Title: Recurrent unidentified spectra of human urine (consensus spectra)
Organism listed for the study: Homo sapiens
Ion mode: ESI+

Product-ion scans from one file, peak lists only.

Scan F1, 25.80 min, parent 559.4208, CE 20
# 30-100%
559.4193
# 0-10%
178.2265 369.8641 460.0137 492.4065 244.3030 263.0738 548.6240 314.6687 127.8748 332.1226 360.9146 189.2100 119.9689 86.8791 320.7839

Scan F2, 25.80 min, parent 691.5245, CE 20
# 30-100%
691.5240
# 0-10%
550.4870 549.4833 379.2599 453.2969

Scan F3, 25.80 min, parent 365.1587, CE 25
# 30-100%
365.1580
# 0-10%
80.9480 90.9767 233.0702 138.9638 332.8163 331.8194 129.8483 277.0963 80.0458 184.7907

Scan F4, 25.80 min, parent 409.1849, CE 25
# 30-100%
409.1835
# 10-30%
178.2280 80.9481 90.9769
# 0-10%
393.3566 220.9348 138.8637 346.9587 198.9243 144.0468 56.0009 81.0850 315.6744 125.1450

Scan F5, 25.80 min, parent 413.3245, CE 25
# 30-100%
413.3236
# 0-10%
228.9980 178.2266 184.8886 242.8470 328.9235 90.9764 207.0157 82.9449 107.9667 153.0161 109.1028 111.8780 211.1086 389.9545 58.9476 216.9230 170.1421 148.1324 80.9480

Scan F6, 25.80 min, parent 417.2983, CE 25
# 30-100%
417.2973
# 0-10%
228.9977 268.0005 230.9936 80.9477 353.8487 397.1642 148.0933 224.1890 380.9181 184.8889 411.3291 400.3603 117.8730 169.0866 312.0822 213.8873 152.9482 64.9774 57.0486

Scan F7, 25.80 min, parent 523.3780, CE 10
# 30-100%
358.2412 313.2710
# 10-30%
331.2817 358.7424 239.2349
# 0-10%
378.7543 357.7430 477.2475 385.1997 314.2743 85.1012

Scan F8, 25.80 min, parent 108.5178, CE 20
# 30-100%
86.0067 67.9352 85.0072
# 10-30%
95.0119 94.0125 67.0544
# 0-10%
72.0858 85.9487

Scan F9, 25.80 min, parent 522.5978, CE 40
# 30-100%
522.5970
# 10-30%
228.9984
# 0-10%
230.9932 270.3156 173.0784 90.9765 450.8376 428.4388 80.9479 287.9595 514.8789 84.9007 120.0130 184.8881 110.0187 173.9383 73.9564 398.4479 63.9236

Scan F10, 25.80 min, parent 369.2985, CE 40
# 30-100%
369.2974
# 10-30%
80.9478 184.8889 228.9981
# 0-10%
220.0605 90.9766 98.0494 59.0814 173.0786 107.9668 315.0348 319.3598 182.2267 318.9555 71.0052

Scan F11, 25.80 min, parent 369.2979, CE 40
# 30-100%
369.2976
# 10-30%
184.8890 80.9478
# 0-10%
228.9974 107.9668 90.9767 91.1110 95.0855 264.8987 90.8632 76.9915 107.9400

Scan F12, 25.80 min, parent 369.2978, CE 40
# 30-100%
369.2975
# 10-30%
228.9980 184.8889
# 0-10%
90.9767 230.9931 178.2260 80.9478 238.2682 173.0783 116.0429 264.0948 239.7868 267.9996 128.0863 62.0466 186.9636

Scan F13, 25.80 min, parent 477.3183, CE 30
# 30-100%
477.3184
# 0-10%
89.0573 133.0837

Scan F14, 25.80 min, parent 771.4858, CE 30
# 30-100%
771.4855

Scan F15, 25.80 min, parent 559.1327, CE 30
# 30-100%
559.1322
# 10-30%
178.2258
# 0-10%
80.9479 90.9768 215.1275 387.4704 192.8361 142.9628 310.6918 242.9860 297.3529 458.4607 68.0270 95.9816 62.0728

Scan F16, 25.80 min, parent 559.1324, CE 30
# 30-100%
559.1321
# 0-10%
80.9479 220.9352 90.9768 64.9772 370.3160 75.0473 330.1660 192.9750 370.9011 215.1284 526.6501 421.0547 388.9452 438.4960 370.8524 397.4419 514.5199 435.0211 556.9417

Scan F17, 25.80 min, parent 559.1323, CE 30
# 30-100%
559.1321
# 0-10%
80.9478 220.9344 90.9768 215.1270 82.9451 132.9874 107.9668 77.9388 136.0483 206.2439 437.2618 345.7348 330.7235 395.8886 424.7443 368.8140 204.8102 333.9272

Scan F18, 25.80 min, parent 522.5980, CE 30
# 30-100%
522.5971
# 10-30%
228.9981
# 0-10%
230.9934 173.0783 133.0859 238.9070 178.2252 219.8406 251.9987 404.7121 355.4077 122.1455 90.0237 198.8261

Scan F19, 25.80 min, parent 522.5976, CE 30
# 30-100%
522.5975
# 10-30%
228.9984
# 0-10%
173.0782 116.1158 132.0535 90.9767 180.1607 292.1960 230.9937 110.9300 67.9984 126.8259 242.8104

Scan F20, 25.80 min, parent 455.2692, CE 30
# 30-100%
315.1485 333.1594 203.0230
# 10-30%
297.1384 338.1639
# 0-10%
90.9767 185.0121 221.0331 251.8991 226.0390 80.9480 252.8979 269.9099 432.9686 432.0215 57.9484 356.1748 250.9016 233.7817 410.4738 148.1286 126.1432 171.8696 67.9950 187.0999 107.9669 401.7524

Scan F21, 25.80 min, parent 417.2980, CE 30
# 30-100%
417.2977
# 10-30%
228.9977
# 0-10%
230.9935 80.9478 184.8887 343.2416 388.1957 307.9622 195.2100 347.7021 142.0525 57.9057 345.8193 137.0558 187.0990 77.9116 128.1254

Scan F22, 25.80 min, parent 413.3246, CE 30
# 30-100%
413.3235
# 0-10%
228.9978 184.8887 80.9477 230.9930 242.8470 390.9523 401.9385 109.8670 274.2497 363.0447 160.0880 176.8244 312.8970 94.0992 195.8479 61.9547

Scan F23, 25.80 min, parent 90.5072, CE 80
# 30-100%
57.9349
# 0-10%
58.9328

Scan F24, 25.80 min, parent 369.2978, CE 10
# 30-100%
369.2975
# 0-10%
228.9979 284.8141 216.9226 107.9668 232.9908 230.9935

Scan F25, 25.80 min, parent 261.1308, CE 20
# 30-100%
261.1308
# 0-10%
90.9757

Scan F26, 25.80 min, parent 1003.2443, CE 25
# 30-100%
1003.2425
# 10-30%
357.0631 355.0657 356.0662
# 0-10%
361.0217 359.0243 358.0637 299.0572 360.0246 301.0541 73.0412 285.0051 300.0576 91.0518 362.0219 359.0607 431.0828 167.0502 287.0022 286.0053 223.0588 363.0195 430.0855 432.0829 429.0848 239.0897 302.0549 225.0376 286.9853 373.0951 371.0968 417.0304 372.0973 433.0813 149.0391 225.0554

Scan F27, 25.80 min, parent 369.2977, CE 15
# 30-100%
369.2974
# 0-10%
228.9981 230.9932 107.9667 284.8137 232.9909

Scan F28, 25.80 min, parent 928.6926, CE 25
# 30-100%
227.1981
# 0-10%
228.2014

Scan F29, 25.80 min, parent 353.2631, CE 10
# 30-100%
353.2633
# 0-10%
353.1526

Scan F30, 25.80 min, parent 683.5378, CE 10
# 30-100%
353.2633

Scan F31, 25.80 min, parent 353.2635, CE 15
# 30-100%
353.2633
# 0-10%
312.1182

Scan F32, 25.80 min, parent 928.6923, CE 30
# 30-100%
227.1976
# 0-10%
228.2010

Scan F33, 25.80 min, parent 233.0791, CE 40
# 30-100%
56.9650 84.9600 119.0019 137.0125 160.0284
# 10-30%
163.0281 181.0385 204.0544 151.0326 102.9703 142.0177 212.9221 116.9720 143.9970
# 0-10%
184.9270 125.9864 183.0444 175.1315 100.9913 186.0437 164.9958 139.9883 217.1585 120.9811 161.0120 194.0114

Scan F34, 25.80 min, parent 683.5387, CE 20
# 30-100%
353.2632

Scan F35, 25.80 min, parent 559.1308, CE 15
# 30-100%
559.1303
# 0-10%
282.7614 323.3351 549.2443 315.8614 351.8625 249.1981 178.2127 347.4100

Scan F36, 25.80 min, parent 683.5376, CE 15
# 30-100%
353.2633

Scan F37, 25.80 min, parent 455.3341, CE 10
# 30-100%
455.3341
# 0-10%
315.1791

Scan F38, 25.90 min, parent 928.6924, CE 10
# 30-100%
928.6923
# 10-30%
227.1962
# 0-10%
359.2755 911.6661

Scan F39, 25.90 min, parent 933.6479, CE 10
# 30-100%
933.6423
# 0-10%
286.9857 628.5342 627.5293

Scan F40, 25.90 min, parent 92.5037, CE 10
# 30-100%
90.0011
# 0-10%
51.9402 91.0007 80.9958 65.0387 70.0041 79.0094
